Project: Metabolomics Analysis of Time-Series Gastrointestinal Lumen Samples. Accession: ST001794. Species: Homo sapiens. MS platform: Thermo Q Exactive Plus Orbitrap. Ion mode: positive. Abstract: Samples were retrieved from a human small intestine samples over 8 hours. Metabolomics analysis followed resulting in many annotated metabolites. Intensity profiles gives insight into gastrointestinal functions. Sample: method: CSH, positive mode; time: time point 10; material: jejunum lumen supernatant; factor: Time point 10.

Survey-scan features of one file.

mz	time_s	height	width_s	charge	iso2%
214.1011	88	7.4e5	9	-	-
766.9948	89	6.2e5	2	-	-
580.2943	89	4.5e5	3	-	-
586.3119	89	1.0e6	2	1	-
534.2982	89	9.2e5	7	-	-
1039.6743	89	8.5e5	3	1	-
508.3420	89	4.6e5	3	-	-
540.3796	89	3.0e5	2	-	-
526.3073	89	2.6e5	2	-	-
510.2757	89	2.1e5	3	-	-
129.5811	89	1.4e5	2	-	-
297.2436	90	9.4e5	5	-	-
302.3064	90	5.4e5	3	-	-
642.3634	90	2.1e5	1	-	-
572.3736	90	4.8e5	3	1	-
214.1093	90	2.1e5	5	-	-
183.1387	90	1.6e5	2	-	-
1060.6706	91	2.1e5	5	-	-
149.0239	91	1.9e5	8	-	-
151.0971	91	1.9e5	7	-	-
319.2257	91	1.9e5	3	-	-
342.3016	91	1.1e6	3	1	-
214.0810	91	7.8e5	9	-	-
279.2330	91	6.6e5	3	1	-
1055.6541	91	6.3e5	2	1	-
337.2749	91	5.7e5	3	1	-
517.3393	91	5.4e5	3	-	-
194.1183	91	4.9e5	11	-	-
245.2275	91	4.2e5	3	-	-
561.3764	91	3.8e5	2	-	-
274.2752	91	3.3e5	8	-	-
142.9968	91	1.9e5	8	-	-
214.0782	92	8.1e5	10	-	-
555.2953	92	7.7e5	3	1	-
214.1479	92	5.4e5	15	-	-
214.1061	92	3.4e5	5	-	-
607.3089	92	3.1e5	4	-	-
601.2917	92	2.0e5	3	-	-
350.2555	92	1.9e5	7	-	-
242.1217	92	1.6e5	5	-	-
258.0987	92	1.5e5	6	-	-
134.8277	92	1.4e5	3	-	-
187.0623	92	2.2e5	7	-	-
142.0044	92	3.0e5	17	-	-
159.0116	92	2.8e5	8	-	-
131.1629	92	1.9e5	10	-	-
200.0746	92	1.7e5	6	-	-
220.9354	92	1.7e5	4	-	-
288.9232	93	2.3e5	4	-	-
436.3438	93	1.8e5	3	-	-
224.2017	93	1.5e5	6	-	-
236.1685	93	2.0e5	7	-	-
125.9867	93	1.8e5	4	-	-
400.3071	93	1.7e5	4	-	-
352.2473	94	6.2e5	3	1	-
170.1182	94	4.7e5	3	-	-
172.1338	94	3.4e5	3	-	-
450.3599	94	2.9e5	3	-	-
374.3027	94	2.9e5	3	-	-
417.3701	94	2.2e5	3	-	-
135.0811	94	2.2e5	4	-	-
153.0916	94	2.1e5	2	-	-
192.1391	94	1.9e5	4	-	-
187.0582	94	1.7e5	6	-	-
425.2156	94	1.7e5	2	-	-
431.3862	94	1.5e5	3	-	-
312.2549	94	1.4e5	2	-	-
296.2597	94	1.3e5	7	-	-
357.3014	94	3.7e5	3	-	-
448.2925	94	3.6e5	2	1	-
403.2339	94	3.3e5	3	-	-
212.0750	94	2.0e5	6	-	-
228.2334	94	1.6e5	2	-	-
1224.7383	95	2.6e5	2	-	-
188.0552	95	1.8e5	4	-	-
674.2972	95	1.5e5	3	-	-
612.3269	95	9.0e5	4	1	-
522.5767	95	5.9e5	3	-	-
805.0150	95	3.3e5	2	-	-
602.2978	95	2.8e5	4	-	-
566.3954	95	2.3e5	2	-	-
136.0824	95	1.8e5	2	-	-
560.3132	96	1.0e6	4	-	-
130.8376	96	5.7e5	3	-	-
1043.7080	96	5.6e5	2	1	-
522.1316	96	4.1e5	3	-	-
130.8407	96	3.9e5	4	-	-
1040.6775	96	3.3e5	2	-	-
606.3107	96	3.3e5	4	-	-
520.3413	96	2.7e5	2	-	-
504.3481	96	2.6e5	2	-	-
634.4545	96	5.7e5	4	1	-
678.4815	96	2.9e5	2	-	-
680.3154	97	1.7e5	4	-	-
485.3485	97	4.5e5	5	-	-
216.0955	97	7.8e5	13	-	-
424.3434	97	6.6e5	2	-	-
396.3488	97	6.3e5	4	-	-
214.0315	97	5.0e5	4	-	-
304.1771	97	3.7e5	5	-	-
574.4326	97	3.7e5	2	-	-
472.3648	97	3.1e5	4	-	-
315.1819	97	2.9e5	3	-	-
366.3385	98	1.1e6	3	-	-
507.3314	98	8.2e5	3	1	-
347.1997	98	6.9e5	3	-	-
382.3331	98	4.7e5	2	-	-
158.0316	98	2.9e5	3	-	-
125.5942	98	2.8e5	3	-	-
396.3129	98	2.4e5	6	-	-
411.3233	98	1.9e5	4	-	-
133.0865	98	1.5e5	5	-	-
526.3161	98	9.7e5	6	-	-
214.1021	98	9.5e5	14	-	-
391.2262	98	9.1e5	3	-	-
125.5915	98	4.8e5	4	-	-
514.4118	98	4.2e5	4	-	-
309.2434	98	2.3e5	4	-	-
428.3383	99	8.5e5	4	-	-
410.3645	99	8.1e5	5	1	-
542.4437	99	7.7e5	4	-	-
147.0809	99	6.6e5	3	-	-
340.2859	99	6.4e5	4	-	-
122.0686	99	5.7e5	3	-	-
412.3436	99	4.9e5	4	-	-
435.2530	99	2.8e5	4	-	-
231.1104	99	2.4e5	3	-	-
184.1056	99	2.0e5	4	-	-
291.2331	99	2.0e5	6	-	-
198.1911	99	2.8e5	3	-	-
214.0340	99	5.6e5	3	-	-
139.1235	99	5.1e5	12	-	-
422.3127	99	5.0e5	3	-	-
209.1180	99	3.9e5	3	-	-
214.1503	99	3.4e5	2	-	-
427.2678	100	8.4e5	2	-	-
480.3465	100	6.4e5	3	-	-
229.1444	100	5.5e5	2	-	-
450.3439	100	5.2e5	2	-	-
449.3002	101	5.1e5	3	-	-
188.1288	101	2.9e5	3	-	-
427.3184	101	2.5e5	2	-	-
394.2969	101	2.4e5	2	-	-
527.3190	101	1.8e5	8	-	-
411.3234	101	1.7e5	3	-	-
352.2471	101	6.4e5	3	1	-
399.2521	101	6.4e5	3	1	-
172.1339	101	5.6e5	3	-	-
374.3028	101	2.4e5	2	-	-
417.3703	101	1.7e5	2	-	-
594.3790	101	1.4e5	2	-	-
532.3395	102	6.6e5	4	-	-
170.1182	102	1.7e5	3	-	-
438.2997	102	5.6e5	3	1	-
482.3626	102	5.4e5	4	1	-
382.2968	102	1.7e5	4	-	-
544.3878	103	4.3e5	4	1	-
479.2641	103	2.9e5	3	-	-
295.1739	103	9.7e5	4	1	-
457.2822	103	8.8e5	4	1	-
558.4035	103	5.2e5	3	1	-
135.1021	104	7.1e5	8	1	-
214.1500	104	5.1e5	5	-	-
198.1775	104	2.3e5	3	-	-
214.0715	104	2.2e5	4	-	-
422.3130	104	3.8e5	6	1	-
443.2399	104	3.6e5	3	1	-
437.2227	104	3.0e5	3	-	-
735.5011	104	2.7e5	3	1	-
144.9828	104	2.5e5	37	-	-
505.2107	104	2.5e5	3	1	-
151.0972	104	2.2e5	33	-	-
491.2940	104	1.9e5	4	-	-
536.3522	104	1.6e5	3	-	-
284.3325	105	6.4e5	4	1	-
427.2683	105	6.3e5	6	-	-
450.3444	105	4.8e5	5	1	-
758.5774	105	4.2e5	2	1	-
261.2225	105	4.0e5	4	1	-
200.1928	105	1.5e5	3	-	-
573.1986	105	1.4e5	3	-	-
391.2260	105	6.7e5	5	1	-
269.1371	107	1.9e5	5	-	-
441.3213	107	4.2e5	3	1	-
214.1061	107	3.1e5	26	-	-
570.3558	107	2.3e5	3	-	-
229.1445	107	2.2e5	5	-	-
428.2719	107	1.8e5	5	-	-
536.3730	107	1.5e5	4	-	-
127.5867	108	5.6e5	3	-	-
449.3005	108	5.5e5	3	1	-
127.5898	108	3.6e5	3	-	-
427.3187	108	2.2e5	3	1	-
1041.6896	108	2.1e5	2	-	-
127.8376	108	1.6e5	3	-	-
346.2731	108	7.8e5	3	1	-
214.1023	108	7.6e5	9	-	-
600.3270	108	5.0e5	4	1	-
307.2280	108	3.2e5	5	1	-
594.3098	108	2.4e5	3	-	-
590.2981	108	2.3e5	2	-	-
325.2360	108	1.9e5	2	-	-
402.3593	108	1.8e5	2	-	-
506.3629	108	1.8e5	5	-	-
668.3147	108	1.4e5	3	-	-
369.3491	109	5.6e5	3	1	-
214.0748	109	3.7e5	31	-	-
304.3010	109	3.4e5	4	1	-
214.1129	109	1.6e5	10	-	-
196.1801	109	1.5e5	15	-	-
125.9867	109	1.8e5	34	-	-
187.0583	110	1.5e5	30	-	-
214.1467	111	5.0e5	10	-	-
194.1184	111	4.9e5	34	-	-
298.3480	111	3.5e5	3	1	-
195.1236	111	3.3e5	46	-	-
468.3106	111	1.7e5	4	-	-
196.1804	111	1.6e5	17	-	-
515.3209	111	3.0e5	3	1	-
214.1445	111	2.5e5	3	-	-
427.2684	112	6.0e5	3	1	-
422.3129	112	3.9e5	3	1	-
560.4178	112	2.6e5	5	1	-
367.2859	112	1.6e5	7	-	-
516.3916	112	9.1e5	5	1	8
411.3116	112	5.6e5	5	1	-
454.3910	112	4.0e5	5	1	-
450.3443	112	3.2e5	3	1	-
227.1285	112	3.0e5	5	-	-
214.0365	112	2.9e5	5	-	-
269.1371	112	2.0e5	3	-	-
329.2698	112	1.6e5	4	-	-
413.2231	112	1.4e5	4	-	-
345.2414	113	1.0e6	5	1	-
389.2679	113	7.4e5	5	1	4
508.3784	113	3.1e5	5	1	-
498.4175	113	3.0e5	5	1	-
512.4330	113	1.4e5	3	-	-
357.3014	113	6.5e5	3	1	-
500.3966	113	4.3e5	6	1	-
433.2945	113	3.4e5	6	1	-
464.3153	113	3.0e5	4	1	-
564.4132	113	2.5e5	3	1	-
339.2906	113	1.9e5	3	-	-
468.4070	113	1.5e5	5	-	-
265.2537	113	1.4e5	3	-	-
187.0624	114	2.4e5	26	-	-
135.0810	114	2.9e5	3	-	-
214.1097	114	2.3e5	26	-	-
288.1971	114	1.4e5	3	-	-
135.1021	115	6.4e5	11	-	-
226.9522	115	3.3e5	22	-	-
220.9352	115	2.8e5	21	-	-
214.0679	115	1.6e5	15	-	-
214.1506	116	3.8e5	2	-	-
214.0358	116	3.6e5	2	-	-
142.0044	116	2.6e5	11	-	-
142.9968	116	2.1e5	25	-	-
425.2678	116	2.3e5	3	-	-
278.8945	116	1.7e5	18	-	-
356.9109	117	2.0e5	19	-	-
502.3185	117	8.1e5	3	1	-
342.3381	117	6.6e5	3	1	-
336.3122	117	3.8e5	2	1	-
485.2920	117	3.5e5	4	1	-
275.2593	117	3.3e5	3	1	-
536.3740	117	3.2e5	4	-	-
380.3387	117	2.5e5	3	1	-
424.3650	117	2.5e5	3	-	-
507.2737	117	2.0e5	3	-	-
320.3175	117	1.9e5	3	-	-
586.4131	117	1.5e5	3	1	-
292.2861	118	2.0e5	2	-	-
319.2857	118	1.7e5	3	-	-
216.9236	118	1.4e5	16	-	-
135.1021	118	6.2e5	2	-	-
367.2261	118	3.1e5	4	1	-
413.2227	118	2.8e5	3	1	-
452.3752	118	1.6e5	2	-	-
329.2701	119	5.8e5	3	1	-
346.2966	119	3.8e5	3	1	-
481.2103	119	2.8e5	3	-	-
710.5782	119	2.0e5	2	1	-
419.2398	119	1.7e5	3	1	-
311.2591	119	1.6e5	3	-	-
687.5010	119	1.5e5	2	-	-
679.5150	119	1.5e5	3	1	-
237.2224	119	1.5e5	3	-	-
420.3126	121	8.5e5	3	1	-
135.1021	121	6.2e5	3	-	-
441.2420	121	3.3e5	3	-	-
198.1776	121	2.7e5	20	1	-
403.2862	121	2.3e5	3	1	-
448.3434	121	2.2e5	3	1	-
339.2908	122	1.4e5	4	-	-
357.3014	122	5.5e5	3	1	-
546.3556	122	4.5e5	4	1	-
564.4132	122	2.2e5	3	1	-
196.1807	123	1.7e5	13	-	-
401.2679	123	3.4e5	3	-	-
288.9233	124	4.6e5	22	-	-
200.1929	124	1.4e5	12	-	-
258.0987	124	1.6e5	31	-	-
360.3639	125	2.7e5	3	1	-
352.3225	125	1.4e5	4	-	-
400.3440	125	3.2e5	4	-	-
198.1786	125	1.8e5	2	-	-
482.3262	125	1.7e5	4	1	-
403.3546	125	1.6e5	2	-	-
764.6151	126	3.0e5	4	-	-
565.1854	126	1.5e5	4	-	-
756.5088	126	1.3e5	3	-	-
439.2384	126	5.7e5	5	1	-
214.0318	126	5.4e5	7	-	-
356.3169	126	3.2e5	3	-	-
378.2994	126	1.9e5	3	-	-
497.1974	126	1.4e5	5	-	-
738.5360	127	1.0e6	3	-	-
245.2276	127	5.2e5	3	1	-
733.5811	127	4.9e5	3	-	-
393.2421	127	4.1e5	4	1	-
575.2141	127	3.3e5	4	1	-
793.5175	127	3.2e5	3	1	-
445.2560	127	2.8e5	4	1	-
140.0688	127	2.4e5	3	-	-
804.6561	127	2.0e5	4	-	-
761.5143	127	1.6e5	2	-	-
196.1599	127	1.5e5	22	-	-
507.2263	127	6.5e5	5	1	-
761.6140	127	5.1e5	4	-	-
755.5069	127	3.3e5	3	-	-
636.4262	127	2.4e5	3	1	-
214.0715	128	2.0e5	12	-	-
786.6092	128	3.2e5	3	1	-
343.3334	128	1.4e5	12	-	-
379.2859	129	8.0e5	3	1	-
763.5330	129	3.9e5	3	1	-
424.3437	129	3.2e5	3	1	-
212.0753	129	2.1e5	33	-	-
469.2560	129	1.5e5	2	-	-
287.2384	129	1.4e5	2	-	-
139.1235	129	5.7e5	8	-	-
417.2419	129	4.1e5	3	1	-
436.3440	129	2.8e5	31	-	-
125.1078	129	1.7e5	30	-	-
220.9352	130	2.1e5	4	-	-
403.3545	131	6.0e5	2	1	-
300.2910	131	5.4e5	3	1	-
409.1680	131	1.7e5	2	-	-
196.1809	131	1.6e5	5	-	-
423.3121	131	1.6e5	3	-	-
320.2583	131	1.4e5	4	-	-
135.1021	132	8.2e5	15	-	-
407.2706	132	4.7e5	2	1	-
438.2998	132	2.4e5	5	-	-
469.2783	132	1.4e5	2	-	-
604.3131	132	4.2e5	2	-	-
550.3890	132	3.8e5	3	1	-
379.2395	132	2.4e5	2	-	-
608.3250	132	2.1e5	3	-	-
682.3314	132	1.7e5	6	-	-
250.0874	132	1.4e5	2	-	-
614.3429	132	7.8e5	6	1	-
563.3324	132	1.9e5	4	-	-
180.1026	132	1.7e5	24	-	-
136.5893	132	1.7e5	4	-	-
524.5991	133	7.7e5	3	-	-
808.5390	133	5.4e5	3	-	-
236.1685	133	5.3e5	8	-	-
507.3649	133	2.8e5	4	-	-
805.0301	133	2.7e5	2	2	-
136.5861	133	2.6e5	4	-	-
809.0430	133	2.6e5	3	-	-
131.5922	133	1.5e5	4	-	-
401.3479	133	1.5e5	4	-	-
131.3414	133	1.1e6	4	-	-
524.1557	133	1.1e6	3	-	-
543.3474	133	7.7e5	3	2	-
131.3446	133	6.9e5	4	-	-
1069.7220	133	6.4e5	4	1	-
525.3397	133	5.6e5	4	-	-
524.5784	133	5.1e5	2	-	-
184.0742	133	3.7e5	3	-	-
886.6376	133	2.8e5	4	-	-
554.3386	133	2.4e5	3	-	-
214.0343	134	5.4e5	5	-	-
393.2418	134	4.4e5	3	1	-
486.3804	134	3.0e5	6	1	-
458.8023	134	2.4e5	4	2	-
761.5146	134	9.4e5	4	1	-
733.5797	134	6.4e5	4	-	-
524.6049	134	6.2e5	4	-	-
562.3298	134	5.9e5	4	-	-
400.3437	134	5.6e5	5	-	-
808.0379	134	4.4e5	3	-	-
793.5163	134	3.8e5	2	-	-
521.0754	134	3.8e5	3	-	-
214.1510	134	3.5e5	4	-	-
527.7030	134	3.3e5	3	-	-
507.2268	134	3.1e5	4	-	-
